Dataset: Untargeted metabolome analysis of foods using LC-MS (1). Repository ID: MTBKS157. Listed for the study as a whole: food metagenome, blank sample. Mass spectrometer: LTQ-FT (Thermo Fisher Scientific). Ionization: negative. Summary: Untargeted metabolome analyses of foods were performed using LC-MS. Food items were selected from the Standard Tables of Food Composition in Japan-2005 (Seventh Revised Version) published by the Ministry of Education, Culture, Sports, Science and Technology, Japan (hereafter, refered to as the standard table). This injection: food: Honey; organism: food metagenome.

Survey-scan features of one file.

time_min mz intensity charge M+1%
13.02 1110.068 3.8e4 - -
13.02 745.536 3.7e4 - -
13.02 520.711 3.7e4 - -
13.02 618.217 3.6e4 - -
13.02 481.776 3.2e4 - -
13.02 450.785 3.2e4 - -
13.02 177.040 3.1e4 - -
13.02 789.239 3.1e4 - -
13.02 1215.358 3.0e4 - -
13.02 319.065 3.0e4 - -
13.02 566.150 2.8e4 - -
13.02 448.537 2.8e4 - -
13.02 359.110 2.6e4 - -
13.02 473.125 2.2e4 - -
13.02 127.331 2.2e4 - -
13.02 1185.352 2.1e4 - -
13.02 287.052 1.9e4 - -
13.02 387.103 1.7e4 - -
13.05 518.087 4.8e4 - -
13.05 325.075 4.7e4 - -
13.05 674.478 4.7e4 - -
13.05 919.260 4.6e4 - -
13.05 845.069 4.5e4 - -
13.05 431.100 4.3e4 - -
13.05 960.951 4.0e4 - -
13.05 516.229 3.8e4 - -
13.05 963.525 3.7e4 - -
13.05 519.583 3.7e4 - -
13.05 499.125 3.6e4 - -
13.05 449.939 3.4e4 - -
13.05 536.149 3.4e4 - -
13.05 841.269 3.4e4 - -
13.05 619.140 3.3e4 - -
13.05 221.065 3.2e4 - -
13.05 479.135 3.1e4 - -
13.05 413.090 3.1e4 - -
13.05 517.343 3.1e4 - -
13.05 749.417 3.0e4 - -
13.05 611.601 3.0e4 - -
13.05 555.150 3.0e4 - -
